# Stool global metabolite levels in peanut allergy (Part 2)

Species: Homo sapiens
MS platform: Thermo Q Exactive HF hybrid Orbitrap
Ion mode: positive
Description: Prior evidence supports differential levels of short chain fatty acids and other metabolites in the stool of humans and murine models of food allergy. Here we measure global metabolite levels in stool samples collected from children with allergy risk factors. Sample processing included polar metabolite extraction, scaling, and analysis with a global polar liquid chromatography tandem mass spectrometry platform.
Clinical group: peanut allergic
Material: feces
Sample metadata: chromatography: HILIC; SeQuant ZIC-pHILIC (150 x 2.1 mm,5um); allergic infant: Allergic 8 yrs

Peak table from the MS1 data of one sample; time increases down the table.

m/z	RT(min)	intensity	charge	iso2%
205.082	12.41	3.2e5	1	-
245.114	12.41	1.7e5	-	-
248.159	12.41	1.7e5	-	-
171.027	12.41	1.7e5	-	-
272.170	12.44	3.9e5	1	-
130.087	12.44	1.8e5	-	-
360.152	12.44	1.5e5	-	-
366.175	12.46	6.1e5	1	-
272.173	12.46	3.8e5	1	-
359.183	12.46	2.4e5	1	-
232.165	12.46	2.1e5	-	-
360.148	12.46	1.8e5	-	-
102.128	12.46	1.8e5	-	-
191.155	12.46	1.6e5	-	-
247.129	12.48	7.9e5	1	-
135.102	12.48	7.5e5	-	-
246.155	12.48	5.0e5	1	-
232.166	12.48	2.2e5	-	-
130.050	12.48	1.8e5	-	-
162.998	12.48	1.6e5	-	-
86.097	12.50	1.5e5	-	-
359.179	12.52	2.5e5	1	-
245.076	12.52	1.8e5	-	-
204.098	12.54	8.3e5	-	-
245.078	12.54	1.9e5	-	-
311.159	12.54	1.4e5	-	-
148.097	12.57	4.8e5	-	-
241.083	12.57	3.0e5	1	-
167.990	12.57	2.4e5	-	-
233.114	12.57	1.4e5	-	-
291.120	12.57	1.4e5	-	-
345.165	12.59	2.5e5	1	-
291.117	12.59	1.7e5	-	-
130.087	12.59	1.6e5	-	-
311.162	12.59	1.4e5	-	-
163.051	12.61	4.9e5	-	-
345.167	12.61	2.4e5	1	-
168.070	12.61	2.2e5	1	-
167.991	12.61	1.8e5	-	-
273.132	12.61	1.5e5	-	-
247.139	12.61	1.4e5	-	-
94.029	12.63	2.1e5	-	-
140.035	12.63	1.7e5	-	-
366.177	12.65	4.5e5	-	-
127.069	12.65	4.1e5	-	-
273.129	12.65	1.6e5	-	-
98.061	12.67	4.4e5	-	-
205.082	12.67	2.5e5	-	-
276.168	12.67	2.4e5	-	-
160.134	12.70	2.2e5	-	-
276.165	12.70	1.6e5	-	-
277.140	12.72	8.0e5	1	-
100.076	12.72	3.3e5	-	-
146.118	12.72	1.5e5	-	-
235.093	12.72	1.4e5	-	-
248.161	12.76	3.5e5	-	-
361.159	12.76	1.7e5	1	-
192.033	12.78	8.1e5	1	-
92.071	12.78	7.9e5	-	-
361.162	12.78	1.8e5	1	-
173.165	12.83	5.1e5	-	-
248.161	12.83	3.5e5	-	-
275.172	12.83	1.6e5	-	-
97.992	12.83	1.3e5	-	-
275.170	12.85	1.7e5	-	-
234.109	12.85	1.4e5	-	-
180.087	12.87	9.4e5	1	-
409.167	12.95	3.6e5	1	-
413.122	12.95	2.6e5	1	-
244.166	12.95	2.0e5	-	-
205.119	12.95	1.5e5	-	-
170.165	12.97	8.0e5	-	-
413.119	12.97	2.8e5	1	-
257.149	12.97	2.0e5	1	-
262.152	13.00	2.0e5	-	-
257.151	13.00	1.6e5	1	-
262.150	13.02	1.4e5	-	-
390.196	13.08	2.0e5	-	-
259.165	13.10	2.5e5	1	-
338.172	13.13	1.8e5	1	-
338.169	13.13	1.6e5	1	-
156.077	13.15	4.3e5	-	-
261.157	13.15	2.2e5	1	-
259.166	13.15	2.0e5	1	-
261.155	13.15	2.0e5	1	-
146.981	13.15	1.9e5	-	-
375.176	13.17	6.8e5	-	-
192.051	13.17	3.6e5	-	-
145.134	13.17	2.6e5	-	-
290.147	13.19	1.8e5	-	-
214.091	13.21	1.5e5	-	-
290.145	13.21	1.4e5	-	-
160.097	13.25	1.7e5	-	-
310.148	13.29	1.4e5	1	-
304.162	13.32	5.2e5	1	-
404.213	13.32	3.7e5	-	-
128.954	13.32	2.5e5	-	-
310.151	13.32	1.5e5	-	-
271.139	13.38	1.4e5	-	-
244.141	13.40	3.9e5	1	-
183.111	13.40	2.2e5	-	-
160.097	13.40	1.6e5	-	-
148.134	13.40	1.4e5	-	-
227.065	13.42	1.7e5	-	-
145.106	13.48	1.7e5	-	-
241.028	13.48	1.5e5	-	-
135.102	13.50	7.7e5	1	-
204.135	13.50	7.3e5	-	-
147.113	13.50	5.0e5	1	-
166.108	13.50	4.4e5	-	-
241.028	13.50	1.6e5	-	-
279.157	13.50	1.5e5	-	-
171.149	13.52	2.4e5	-	-
130.087	13.52	1.3e5	-	-
404.214	13.57	5.8e5	1	-
276.156	13.57	4.9e5	1	-
213.099	13.57	4.1e5	1	-
203.176	13.57	2.8e5	1	-
198.965	13.57	2.7e5	-	-
248.144	13.57	1.4e5	-	-
210.160	13.59	1.4e5	-	-
371.183	13.63	1.8e5	1	-
258.145	13.66	8.5e5	1	-
371.179	13.66	1.9e5	1	-
214.091	13.66	1.8e5	-	-
407.190	13.66	1.5e5	-	-
306.130	13.68	5.1e5	1	-
391.169	13.68	2.4e5	1	-
391.172	13.68	1.9e5	1	-
306.129	13.70	3.7e5	1	-
166.087	13.70	1.3e5	-	-
159.185	13.76	1.9e5	-	-
247.184	13.79	2.4e5	-	-
210.160	13.79	1.3e5	-	-
406.191	13.81	6.0e5	-	-
142.123	13.81	4.2e5	1	-
319.162	13.81	3.2e5	1	-
160.147	13.81	1.6e5	1	-
86.097	13.83	6.1e5	1	-
177.124	13.83	4.0e5	1	-
148.097	13.83	3.2e5	-	-
319.160	13.83	3.1e5	1	-
214.091	13.83	1.7e5	-	-
100.076	13.87	1.6e5	-	-
159.114	13.89	1.6e5	-	-
159.186	13.89	1.6e5	1	-
263.159	13.91	2.8e5	-	-
163.133	13.91	2.6e5	-	-
277.104	14.07	2.0e5	1	-
267.155	14.07	1.6e5	-	-
277.102	14.09	1.4e5	1	-
418.228	14.11	2.4e5	1	-
267.157	14.11	1.5e5	-	-
169.097	14.13	5.4e5	-	-
98.097	14.13	1.7e5	-	-
136.097	14.22	4.9e5	-	-
205.119	14.31	5.2e5	1	-
180.123	14.31	1.9e5	-	-
176.103	14.31	1.8e5	-	-
199.108	14.33	1.8e5	-	-
131.118	14.37	2.1e5	-	-
196.145	14.37	1.3e5	-	-
157.134	14.44	4.8e5	-	-
86.097	14.44	2.3e5	-	-
128.954	14.46	8.0e5	-	-
128.107	14.48	1.5e5	-	-
180.045	14.50	1.7e5	-	-
319.160	14.50	1.5e5	-	-
234.121	14.54	1.8e5	-	-
160.097	14.56	3.5e5	-	-
213.137	14.56	1.8e5	-	-
171.149	14.59	2.1e5	-	-
191.103	14.59	1.4e5	-	-
209.129	14.61	4.6e5	1	-
212.083	14.63	1.6e5	1	-
277.104	14.65	2.2e5	-	-
214.091	14.65	2.2e5	-	-
175.144	14.65	1.6e5	-	-
128.071	14.67	1.3e5	-	-
279.155	14.69	5.5e5	1	-
233.161	14.71	4.1e5	1	-
152.128	14.71	3.1e5	-	-
248.076	14.71	3.0e5	1	-
277.102	14.71	2.0e5	1	-
276.154	14.71	1.4e5	-	-
134.967	14.73	1.9e5	-	-
276.156	14.75	1.8e5	1	-
233.161	14.83	2.9e5	-	-
248.077	14.83	2.0e5	-	-
316.135	14.85	1.8e5	1	-
145.165	14.88	2.2e5	-	-
164.921	14.88	1.6e5	-	-
166.108	14.88	1.6e5	-	-
316.138	14.88	1.5e5	1	-
145.101	14.90	1.8e5	1	-
145.164	14.92	2.1e5	-	-
145.102	14.94	2.5e5	1	-
254.065	14.94	1.5e5	-	-
146.981	14.98	3.7e5	-	-
86.097	15.00	8.6e5	1	-
